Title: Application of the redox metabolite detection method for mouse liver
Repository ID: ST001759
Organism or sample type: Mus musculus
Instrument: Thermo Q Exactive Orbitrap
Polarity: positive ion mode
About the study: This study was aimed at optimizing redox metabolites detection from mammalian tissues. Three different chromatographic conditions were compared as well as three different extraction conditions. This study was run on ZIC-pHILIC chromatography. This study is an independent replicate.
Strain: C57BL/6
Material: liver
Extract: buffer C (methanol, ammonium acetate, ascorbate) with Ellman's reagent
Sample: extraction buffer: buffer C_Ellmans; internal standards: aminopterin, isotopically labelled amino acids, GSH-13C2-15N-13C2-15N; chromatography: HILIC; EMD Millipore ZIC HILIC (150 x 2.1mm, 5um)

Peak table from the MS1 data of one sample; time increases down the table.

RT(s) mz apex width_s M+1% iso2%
319 137.039 6.2e4 19 - -
319 832.584 5.3e4 21 - -
319 137.003 5.0e4 15 - -
319 295.066 4.9e4 10 - -
319 362.086 4.8e4 28 - -
319 493.408 4.3e4 46 - -
319 237.170 4.1e4 48 - -
319 149.014 3.3e4 24 - -
319 370.432 3.0e4 9 - -
319 191.129 2.9e4 15 - -
319 369.351 2.6e4 6 - -
320 440.943 2.7e5 79 - -
320 572.488 2.4e5 115 - -
320 175.002 6.9e4 25 - -
320 472.340 4.3e4 10 - -
320 358.201 3.9e4 30 - -
320 242.284 3.6e4 10 - -
320 252.159 3.5e4 42 - -
320 520.436 3.5e4 12 - -
320 577.413 3.3e4 54 - -
320 153.102 3.0e4 19 - -
320 306.300 2.8e4 9 - -
320 154.086 2.8e4 18 - -
322 407.269 2.3e5 106 - -
322 374.063 6.5e4 95 - -
322 444.308 3.7e4 21 - -
322 169.122 3.5e4 30 - -
322 173.119 3.2e4 29 - -
322 510.312 3.2e4 15 - -
322 164.067 3.1e4 19 - -
322 837.772 2.6e4 16 - -
323 173.092 1.0e5 18 - -
323 144.096 5.4e4 6 - -
323 303.071 4.9e4 30 - -
323 308.279 4.5e4 54 - -
323 125.107 4.5e4 29 - -
323 200.128 4.1e4 39 - -
323 152.118 3.7e4 18 - -
323 533.387 3.6e4 43 - -
323 305.303 3.1e4 24 - -
323 168.123 3.0e4 16 - -
323 823.757 2.9e4 12 - -
323 126.091 2.8e4 7 - -
325 268.140 1.9e5 15 - -
325 178.086 8.9e4 18 - -
325 244.111 8.2e4 22 - -
325 256.097 6.6e4 21 - -
325 129.066 5.1e4 25 - -
325 194.175 4.9e4 42 - -
325 215.139 3.4e4 17 - -
325 138.091 3.1e4 10 - -
325 462.925 2.8e4 10 - -
326 139.075 3.0e4 17 - -
328 143.154 7.2e4 66 - -
328 207.124 3.7e4 29 - -
328 101.107 2.7e4 15 - -
329 228.098 1.0e5 33 - -
329 324.096 4.9e4 26 - -
329 232.169 4.4e4 66 - -
331 209.092 1.2e5 24 - -
331 132.096 9.1e4 12 - -
331 111.055 5.6e4 42 - -
331 192.066 4.1e4 20 - -
331 217.118 4.0e4 29 - -
331 84.081 3.0e4 9 - -
331 270.315 2.8e4 8 - -
332 370.233 5.7e4 24 - -
332 117.139 4.6e4 52 - -
332 144.056 3.1e4 11 - -
332 200.201 3.0e4 15 - -
332 461.273 2.9e4 12 - -
334 256.059 3.9e4 30 - -
334 275.258 3.4e4 12 - -
334 211.180 3.1e4 25 - -
334 306.300 3.0e4 6 - -
335 144.096 1.1e5 23 - -
335 144.097 1.0e5 12 - -
335 144.108 9.3e4 12 - -
335 630.494 7.5e4 20 39 -
335 145.099 6.5e4 17 - -
335 321.042 5.4e4 14 - -
335 186.953 5.0e4 30 - -
335 489.360 3.7e4 11 - -
335 180.113 3.2e4 11 - -
335 136.076 3.1e4 14 - -
335 73.076 3.0e4 8 - -
337 144.107 8.4e4 14 - -
337 602.462 6.6e4 31 - -
337 133.099 3.9e4 20 - -
337 221.139 3.7e4 32 - -
337 493.306 3.6e4 9 - -
337 452.394 2.8e4 11 - -
337 109.101 2.6e4 14 - -
340 132.097 8.8e4 18 - -
340 259.103 8.0e4 17 - -
340 159.076 5.5e4 45 - -
340 271.140 4.3e4 18 - -
340 208.934 4.0e4 37 - -
340 242.043 3.3e4 18 - -
340 72.081 3.3e4 30 - -
